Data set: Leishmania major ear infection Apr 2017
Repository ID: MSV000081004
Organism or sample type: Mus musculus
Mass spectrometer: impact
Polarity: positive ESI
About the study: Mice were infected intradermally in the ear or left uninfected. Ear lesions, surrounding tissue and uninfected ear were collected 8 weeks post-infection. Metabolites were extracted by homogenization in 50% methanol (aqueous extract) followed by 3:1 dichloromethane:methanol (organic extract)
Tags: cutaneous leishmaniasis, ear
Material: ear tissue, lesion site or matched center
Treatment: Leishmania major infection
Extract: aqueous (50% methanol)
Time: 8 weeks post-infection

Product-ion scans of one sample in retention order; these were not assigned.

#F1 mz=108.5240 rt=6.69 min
#mz | RelativeIntensity
75.0070 | 104
84.0101 | 55
86.0137 | 114
87.0112 | 1000
90.9551 | 132
92.9534 | 29
93.0169 | 24
95.0175 | 182
96.0164 | 812
97.0159 | 148
97.8827 | 21
98.0155 | 30
99.9558 | 63
104.9717 | 35
105.0226 | 241
106.0216 | 48

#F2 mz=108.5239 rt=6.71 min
#mz | RelativeIntensity
78.0062 | 81
79.0062 | 25
84.0109 | 125
85.0105 | 84
86.0172 | 144
87.0117 | 657
88.0108 | 33
88.1131 | 35
90.9534 | 149
93.0145 | 38
95.0194 | 31
96.0157 | 1000
97.0150 | 131
97.9610 | 40
99.9566 | 66
100.9500 | 24
105.0144 | 32
106.0181 | 47

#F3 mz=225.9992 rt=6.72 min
#mz | RelativeIntensity
85.9587 | 113
100.9329 | 87
105.9381 | 97
105.9612 | 97
115.9822 | 83
116.9786 | 370
124.0937 | 107
126.9709 | 93
131.9776 | 150
136.9590 | 180
138.9708 | 197
154.9701 | 120
154.9909 | 150
156.9406 | 113
156.9816 | 343
158.9996 | 187
159.8413 | 83
166.9613 | 107
174.9887 | 1000
176.9908 | 190
181.9586 | 180
184.9741 | 123
185.9428 | 117
186.9652 | 107
192.9769 | 97
203.9420 | 200
210.9301 | 103
220.9510 | 83

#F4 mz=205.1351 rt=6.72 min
#mz | RelativeIntensity
80.9543 | 79
83.0268 | 51
84.9676 | 1000
90.9511 | 73
97.0165 | 69
102.9783 | 193
104.9641 | 54
111.0406 | 45
112.9736 | 76
116.9997 | 73
118.9482 | 51
120.9940 | 133
128.9535 | 45
135.0131 | 85
138.9785 | 127
143.9982 | 115
145.0038 | 57
158.9899 | 39
162.9390 | 69
165.1185 | 76
174.9889 | 112
178.9710 | 109
184.8802 | 57
184.9686 | 100
192.9884 | 69
193.0405 | 103
201.9368 | 48

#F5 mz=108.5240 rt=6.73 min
#mz | RelativeIntensity
78.0080 | 20
79.0071 | 40
84.0119 | 37
85.9544 | 36
86.0149 | 53
87.0119 | 1000
87.0788 | 40
87.1124 | 38
88.9598 | 21
89.9573 | 22
93.0093 | 60
94.0179 | 31
95.0172 | 41
96.0164 | 670
97.0200 | 70
98.9585 | 22
99.9535 | 76
100.9459 | 20
104.0118 | 28
105.0197 | 114
106.0209 | 132
106.9709 | 33

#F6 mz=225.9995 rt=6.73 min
#mz | RelativeIntensity
84.9661 | 125
90.9554 | 93
108.9636 | 111
113.9753 | 163
117.9814 | 159
118.9487 | 201
118.9725 | 166
119.9812 | 104
129.9398 | 100
135.9501 | 128
136.9587 | 97
148.9530 | 187
150.9573 | 97
154.9683 | 125
158.9955 | 356
165.9319 | 100
166.9653 | 142
174.9042 | 138
174.9904 | 1000
184.9736 | 792
192.9487 | 114
192.9979 | 118
197.0962 | 121
198.0124 | 114
202.9865 | 138
203.9509 | 111
204.9495 | 111
210.9286 | 318

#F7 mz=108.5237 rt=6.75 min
#mz | RelativeIntensity
75.0003 | 72
76.0051 | 46
78.0064 | 88
81.9447 | 29
84.0095 | 138
86.0132 | 227
86.9703 | 30
87.0112 | 1000
87.0645 | 49
88.0320 | 29
89.0091 | 40
90.9101 | 36
90.9558 | 157
93.0138 | 67
95.0194 | 119
96.0157 | 838
96.1074 | 21
96.1246 | 47
97.0176 | 111
99.9545 | 90
104.0006 | 80
105.0204 | 91
106.0178 | 38
106.9585 | 41

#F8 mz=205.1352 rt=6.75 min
#mz | RelativeIntensity
79.0081 | 125
81.0768 | 138
84.9681 | 1000
90.9533 | 125
97.0102 | 138
102.9753 | 299
113.9675 | 94
120.9851 | 183
125.9664 | 103
128.9429 | 80
131.9726 | 152
142.0024 | 161
144.9593 | 147
156.9801 | 192
157.0141 | 94
158.9923 | 165
159.9774 | 89
162.0071 | 107
163.9120 | 94
170.9651 | 103
171.1284 | 107
171.9702 | 152
173.7989 | 103
174.8727 | 98
174.9604 | 98
174.9886 | 428
178.9254 | 107
186.9696 | 112

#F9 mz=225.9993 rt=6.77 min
#mz | RelativeIntensity
74.9623 | 128
97.9730 | 181
113.9708 | 110
114.9766 | 229
116.9786 | 353
118.9501 | 291
131.9813 | 131
135.9535 | 240
136.9620 | 154
138.9650 | 169
141.9676 | 107
145.9369 | 134
154.9662 | 196
156.9796 | 329
159.0031 | 107
163.9547 | 116
168.9607 | 136
173.0215 | 98
174.9879 | 1000
175.9832 | 125
176.9867 | 154
184.9726 | 837
185.9734 | 181
186.9667 | 131
193.0009 | 264
196.9911 | 95
203.9459 | 122
204.9780 | 101

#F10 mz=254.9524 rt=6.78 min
#mz | RelativeIntensity
74.9380 | 110
76.9842 | 143
80.9537 | 107
84.9648 | 147
130.9370 | 153
136.9548 | 103
156.9780 | 183
167.9166 | 207
169.9307 | 290
174.9897 | 220
179.9316 | 157
183.9193 | 213
186.9385 | 277
192.9188 | 137
194.9481 | 103
195.9159 | 237
201.9225 | 327
203.9070 | 113
203.9405 | 660
204.9419 | 157
205.9446 | 120
213.9261 | 107
221.9251 | 113
221.9564 | 103
231.0181 | 117
232.9375 | 113
234.9540 | 1000
252.9514 | 664

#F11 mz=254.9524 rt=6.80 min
#mz | RelativeIntensity
83.0935 | 86
84.9615 | 78
90.9579 | 103
92.9584 | 95
98.0638 | 84
100.9729 | 97
125.9674 | 78
152.9574 | 128
158.9276 | 100
169.9368 | 382
177.9648 | 111
183.9125 | 164
185.9336 | 212
186.9365 | 228
198.9297 | 198
199.9310 | 84
201.9273 | 320
203.9433 | 415
204.9516 | 184
207.0046 | 84
213.9237 | 134
216.9480 | 195
220.9334 | 125
234.9544 | 1000
239.9448 | 100
242.8633 | 81
250.9451 | 89
252.9584 | 404

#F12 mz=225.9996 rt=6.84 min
#mz | RelativeIntensity
74.9607 | 44
84.9658 | 118
90.9575 | 52
97.9743 | 110
101.9568 | 38
110.9622 | 41
116.9762 | 63
118.9501 | 84
132.9865 | 61
135.9501 | 128
136.9574 | 220
137.9907 | 41
138.9696 | 50
146.9692 | 67
153.0292 | 40
153.9635 | 66
154.9688 | 51
158.9946 | 48
159.9730 | 54
166.9631 | 77
174.9890 | 1000
175.9826 | 44
178.9581 | 72
184.9711 | 253
189.9552 | 41
202.9859 | 91
203.9390 | 58
209.9555 | 48

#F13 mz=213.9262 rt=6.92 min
#mz | RelativeIntensity
80.0282 | 67
84.9679 | 1000
97.9753 | 81
100.0299 | 87
102.9750 | 325
105.9851 | 78
107.9561 | 154
108.9188 | 75
133.9310 | 70
155.9737 | 96
162.0114 | 130
167.9189 | 101
168.9287 | 287
168.9752 | 96
172.0613 | 81
172.9782 | 119
174.9903 | 70
176.9396 | 110
179.9477 | 113
183.9161 | 107
185.9300 | 125
186.9403 | 272
194.9546 | 84
196.9299 | 93
198.9860 | 70
203.9350 | 220
206.9468 | 107
207.0295 | 78

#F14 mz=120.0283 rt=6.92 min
#mz | RelativeIntensity
78.9886 | 186
79.0045 | 264
81.0017 | 81
97.0041 | 1000
103.0583 | 89
105.0499 | 78
105.0746 | 93
105.9999 | 85
115.0133 | 248
117.9407 | 70
120.0310 | 194

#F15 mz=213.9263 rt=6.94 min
#mz | RelativeIntensity
79.0262 | 32
84.9672 | 1000
85.9700 | 50
90.9095 | 73
102.9753 | 137
107.0604 | 38
112.9717 | 50
120.9899 | 134
122.0655 | 41
125.9896 | 218
138.9979 | 50
156.9809 | 55
158.9293 | 27
161.9181 | 27
165.9078 | 29
169.9432 | 60
171.9633 | 52
174.9909 | 40
176.9410 | 40
183.8819 | 38
183.9169 | 92
186.9367 | 69
187.0204 | 46
188.9292 | 34
194.9593 | 84
195.9426 | 53
201.9358 | 61
204.9455 | 38

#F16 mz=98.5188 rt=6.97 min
#mz | RelativeIntensity
74.9463 | 53
77.0213 | 75
78.0066 | 130
80.0550 | 51
80.9821 | 64
82.9982 | 44
84.8734 | 62
87.0109 | 739
88.0305 | 89
89.0094 | 64
90.9555 | 588
93.0155 | 82
96.0174 | 1000

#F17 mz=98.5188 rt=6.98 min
#mz | RelativeIntensity
74.9447 | 22
78.0080 | 69
79.0258 | 56
80.0177 | 60
80.9822 | 52
82.0696 | 47
86.0146 | 58
87.0111 | 233
88.0130 | 168
88.0301 | 99
88.9591 | 37
90.9551 | 158
93.0142 | 45
94.9964 | 56
95.0293 | 45
96.0156 | 1000
97.0115 | 61

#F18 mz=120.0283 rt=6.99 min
#mz | RelativeIntensity
78.9919 | 348
79.0062 | 245
80.9451 | 71
85.0140 | 146
88.9675 | 146
96.0154 | 107
97.0014 | 1000
98.0060 | 202
98.9542 | 91
99.0116 | 166
100.9390 | 71
104.0337 | 111
115.0127 | 130
116.9855 | 158

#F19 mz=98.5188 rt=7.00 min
#mz | RelativeIntensity
74.9461 | 31
78.0090 | 73
86.0281 | 138
87.0115 | 744
90.9549 | 267
96.0158 | 1000
97.0158 | 79

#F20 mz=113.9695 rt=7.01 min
#mz | RelativeIntensity
89.9590 | 51
90.0101 | 50
90.9541 | 1000
91.9533 | 34
92.9553 | 114
95.0757 | 53
96.0869 | 38
99.9561 | 27
100.0328 | 42
100.9444 | 58
101.9513 | 35
108.0161 | 58
108.9641 | 428
109.0157 | 53
110.9813 | 62
113.9703 | 120

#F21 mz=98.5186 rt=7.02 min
#mz | RelativeIntensity
77.1017 | 40
84.0100 | 95
85.9536 | 86
86.0130 | 84
86.0231 | 84
87.0110 | 1000
88.0320 | 170
90.9525 | 291
95.0149 | 98
96.0164 | 931
96.8570 | 37
97.0169 | 147

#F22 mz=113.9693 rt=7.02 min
#mz | RelativeIntensity
86.0673 | 21
90.0076 | 28
90.9539 | 1000
92.9546 | 28
97.0148 | 34
99.0125 | 39
100.9293 | 21
100.9479 | 161
101.9478 | 23
107.9677 | 23
107.9990 | 28
108.9630 | 162
110.9637 | 28
113.9690 | 139

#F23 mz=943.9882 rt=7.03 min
#mz | RelativeIntensity
98.0652 | 86
145.0569 | 86
248.0704 | 78
361.3694 | 102
463.8100 | 90
536.3046 | 149
582.1235 | 118
582.7039 | 129
608.8347 | 192
630.6811 | 82
645.7265 | 114
653.9948 | 145
661.7964 | 141
671.2189 | 137
677.5592 | 137
703.6852 | 118
718.3590 | 133
731.1556 | 110
746.5985 | 86
759.6251 | 82
799.7950 | 106
805.0457 | 82
809.0858 | 110
813.6252 | 98
820.8748 | 82
864.7488 | 145
899.9315 | 82
943.9814 | 1000
